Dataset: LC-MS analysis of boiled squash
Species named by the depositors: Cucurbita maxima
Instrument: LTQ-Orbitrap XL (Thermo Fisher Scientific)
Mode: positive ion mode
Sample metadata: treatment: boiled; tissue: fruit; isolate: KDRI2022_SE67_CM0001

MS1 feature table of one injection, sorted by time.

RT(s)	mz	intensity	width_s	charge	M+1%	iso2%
1349	728.276	2.2e5	12	1	32	-
1349	445.170	7.5e4	8	-	-	-
1351	181.122	5.1e5	10	1	9	-
1351	1017.492	1.6e5	10	2	132	-
1351	549.196	1.2e5	12	1	34	-
1351	459.124	1.0e5	10	-	-	-
1351	235.172	8.7e4	18	1	10	-
1351	476.074	7.7e4	8	-	-	-
1351	851.295	7.6e4	8	-	-	-
1351	453.115	6.5e4	10	-	-	-
1353	289.092	4.5e5	8	1	10	-
1353	163.060	3.6e5	8	-	-	-
1353	127.039	2.3e5	11	-	-	-
1353	348.129	2.3e5	8	1	13	-
1353	846.339	1.9e5	8	1	39	-
1353	379.139	1.9e5	8	1	20	-
1353	415.160	1.8e5	10	1	22	-
1353	829.313	1.6e5	6	-	-	-
1353	485.123	1.5e5	8	1	23	-
1353	271.081	1.4e5	8	-	-	-
1353	1023.434	1.3e5	8	1	58	18
1353	227.057	9.5e4	11	2	20	-
1353	518.259	7.4e4	8	1	26	-
1354	595.166	1.0e5	8	1	30	-
1356	252.087	3.1e5	8	1	12	-
1356	705.253	1.2e5	11	1	35	-
1356	356.098	6.9e4	8	-	-	-
1357	1275.571	9.8e4	9	1	72	35
1357	377.180	9.6e4	12	-	-	-
1357	366.644	9.0e4	8	2	39	-
1357	412.218	8.2e4	14	-	-	-
1357	1143.560	6.4e4	16	2	119	-
1357	165.055	6.4e4	10	-	-	-
1357	378.046	6.1e4	14	-	-	-
1359	315.134	2.3e5	8	1	19	-
1359	365.196	9.2e4	9	1	24	-
1361	225.148	4.0e5	8	1	13	-
1361	387.201	1.9e5	9	1	20	-
1362	432.259	2.0e5	8	1	22	-
1362	409.183	1.5e5	8	1	17	-
1362	349.201	9.3e4	8	1	30	-
1364	625.176	4.4e5	8	1	27	-
1364	564.229	3.7e5	6	1	22	-
1364	251.128	1.0e5	9	-	-	-
1364	695.292	1.0e5	9	1	45	-
1364	233.117	9.8e4	9	1	17	-
1365	473.202	2.5e5	8	1	20	-
1365	490.228	6.2e4	14	-	-	-
1367	665.282	4.0e5	11	1	30	-
1367	574.249	1.5e5	8	1	28	-
1367	377.159	1.4e5	6	-	-	-
1367	346.131	1.1e5	9	2	33	-
1367	359.149	1.0e5	6	-	-	-
1368	393.154	1.6e5	8	1	22	-
1368	524.270	1.4e5	8	1	32	-
1368	528.244	1.3e5	8	1	31	-
1368	633.256	7.8e4	8	1	32	-
1368	511.217	6.0e4	8	-	-	-
1370	462.197	3.0e5	10	1	22	-
1370	121.065	1.0e5	8	-	-	-
1370	619.788	6.4e4	8	2	75	-
1370	467.152	6.2e4	10	-	-	-
1372	449.178	3.2e5	8	1	24	-
1372	247.133	3.0e5	8	1	16	-
1372	265.143	2.1e5	7	1	15	-
1372	444.223	2.0e5	10	1	24	-
1372	472.254	1.5e5	7	1	21	-
1372	427.196	7.9e4	7	-	-	-
1373	144.982	4.4e5	77	-	-	-
1373	495.197	1.3e5	7	1	22	-
1375	540.207	1.1e5	9	1	31	-
1375	413.217	8.4e4	9	1	22	-
1378	133.065	1.1e5	9	-	-	-
1382	416.264	1.2e5	16	1	27	-
1384	438.233	1.6e5	9	1	22	-
1384	281.117	1.5e5	9	1	21	-
1384	354.176	1.4e5	10	-	-	-
1387	319.129	1.2e5	9	-	-	-
1389	475.217	1.2e5	19	1	22	-
1391	665.282	3.5e5	9	1	32	-
1391	209.154	1.5e5	16	1	11	-
1392	361.139	6.8e4	9	-	-	-
1394	191.143	1.2e5	9	1	12	-
1394	633.255	1.0e5	7	1	33	-
1394	658.343	9.5e4	10	1	37	-
1394	641.317	8.0e4	16	1	35	-
1396	369.191	5.9e5	9	1	16	-
1396	414.248	6.8e4	9	-	-	-
1398	417.173	1.4e5	9	1	17	-
1398	307.102	1.3e5	12	1	12	-
1398	289.092	1.0e5	9	-	-	-
1398	471.186	7.4e4	9	-	-	-
1398	163.060	6.2e4	12	-	-	-
1399	412.218	5.6e5	10	1	19	-
1399	453.173	3.2e5	9	1	21	-
1399	667.297	2.0e5	10	-	-	-
1399	1025.507	1.7e5	9	2	102	-
1399	861.375	1.6e5	7	-	-	-
1399	215.107	7.6e4	9	-	-	-
1399	1039.465	6.9e4	9	1	69	-
1399	440.249	6.6e4	10	-	-	-
1401	431.191	5.2e5	9	1	21	-
1401	143.070	2.5e5	9	-	-	-
1401	205.122	2.0e5	9	-	-	-
1401	413.180	1.3e5	9	1	21	-
1401	476.249	1.2e5	9	1	23	-
1401	501.155	6.6e4	9	-	-	-
1401	878.402	6.5e4	7	-	-	-
1401	173.096	6.2e4	9	-	-	-
1401	191.107	6.2e4	7	-	-	-
1401	235.073	6.1e4	9	-	-	-
1403	317.149	3.5e5	7	1	17	-
1403	695.292	2.6e5	10	1	34	-
1403	207.138	2.6e5	7	1	25	-
1403	434.238	1.0e5	9	-	-	-
1403	219.138	7.0e4	7	-	-	-
1403	235.169	6.3e4	26	-	-	-
1406	207.138	5.5e5	7	1	12	-
1406	225.148	8.2e4	10	-	-	-
1410	371.206	4.1e5	10	1	19	-
1410	161.060	1.4e5	8	-	-	-
1410	235.171	6.4e4	35	-	-	-
1410	393.188	6.1e4	10	-	-	-
1411	443.170	9.6e4	10	1	26	-
1413	235.175	1.8e5	77	-	-	-
1413	235.185	1.7e5	37	-	-	-
1413	235.187	1.2e5	23	-	-	-
1415	660.286	1.2e5	9	-	-	-
1415	291.097	1.0e5	9	-	-	-
1415	349.201	6.8e4	15	1	20	-
1416	643.260	1.2e5	7	1	34	-
1416	412.218	1.1e5	10	-	-	-
1416	534.218	1.0e5	15	1	27	-
1418	499.181	2.9e5	12	1	23	-
1418	377.180	1.6e5	9	-	-	-
1420	271.154	3.8e5	7	1	14	-
1420	450.233	3.8e5	9	1	20	-
1420	253.143	3.4e5	7	1	16	-
1420	433.207	1.1e5	9	-	-	-
1420	455.188	1.1e5	7	1	25	-
1420	235.169	6.3e4	19	-	-	-
1422	172.133	2.4e5	17	1	9	-
1422	217.191	1.2e5	17	1	14	-
1422	481.400	8.0e4	9	1	29	-
1425	497.199	5.4e5	8	1	25	-
1425	520.275	3.5e5	8	1	22	-
1425	163.075	3.3e5	7	1	12	-
1425	1047.520	1.1e5	8	2	120	-
1425	545.181	8.6e4	8	1	19	-
1425	966.455	7.6e4	7	-	-	-
1425	513.173	6.8e4	8	-	-	-
1425	257.086	6.2e4	8	-	-	-
1427	475.217	9.0e4	8	-	-	-
1427	321.144	8.7e4	8	-	-	-
1428	419.227	3.9e5	8	1	24	-
1428	235.175	2.2e5	18	-	-	-
1428	436.254	1.9e5	8	1	25	-
1428	131.049	1.8e5	10	1	8	-
1428	441.209	1.4e5	8	-	-	-
1428	376.030	6.1e4	23	-	-	-
1430	476.249	9.6e4	10	-	-	-
1431	656.328	9.2e4	7	1	43	-
1431	639.301	9.1e4	8	1	40	-
1435	440.249	7.8e4	7	-	-	-
1437	388.160	6.0e5	7	1	14	-
1437	375.155	9.3e4	9	1	15	-
1437	393.115	7.7e4	7	-	-	-
1440	689.279	1.7e5	9	1	43	-
1440	712.355	7.7e4	9	1	37	-
1443	305.211	4.9e5	8	1	18	-
1443	307.102	4.0e5	8	1	12	-
1443	451.157	3.8e5	8	1	21	-
1443	289.092	3.2e5	8	1	11	-
1443	474.233	1.9e5	8	1	21	-
1443	333.206	1.8e5	10	1	20	-
1443	163.060	1.1e5	8	-	-	-
1443	1024.500	7.8e4	8	2	110	-
1443	467.131	7.5e4	7	-	-	-
1443	499.139	7.2e4	8	-	-	-
1443	315.195	6.9e4	10	-	-	-
1443	348.129	6.7e4	8	-	-	-
1445	679.297	4.1e5	8	1	35	7
1445	701.279	2.1e5	8	1	38	-
1450	534.197	1.2e5	9	1	23	-
1450	450.233	1.2e5	7	-	-	-
1450	490.228	9.7e4	14	1	22	-
1450	253.143	8.9e4	9	-	-	-
1450	271.154	7.3e4	7	-	-	-
1450	677.282	6.4e4	9	1	37	-
1452	195.138	3.9e5	9	1	12	-
1452	526.218	2.2e5	10	1	30	-
1452	397.183	1.3e5	7	1	20	-
1452	375.201	1.2e5	7	1	22	-
1452	473.202	1.2e5	10	1	25	-
1452	445.165	1.1e5	9	-	-	-
1452	997.512	1.0e5	10	2	109	-
1452	766.422	7.4e4	7	-	-	-
1452	235.169	6.7e4	19	-	-	-
1452	427.171	6.4e4	9	-	-	-
1454	410.144	1.3e5	9	1	22	-
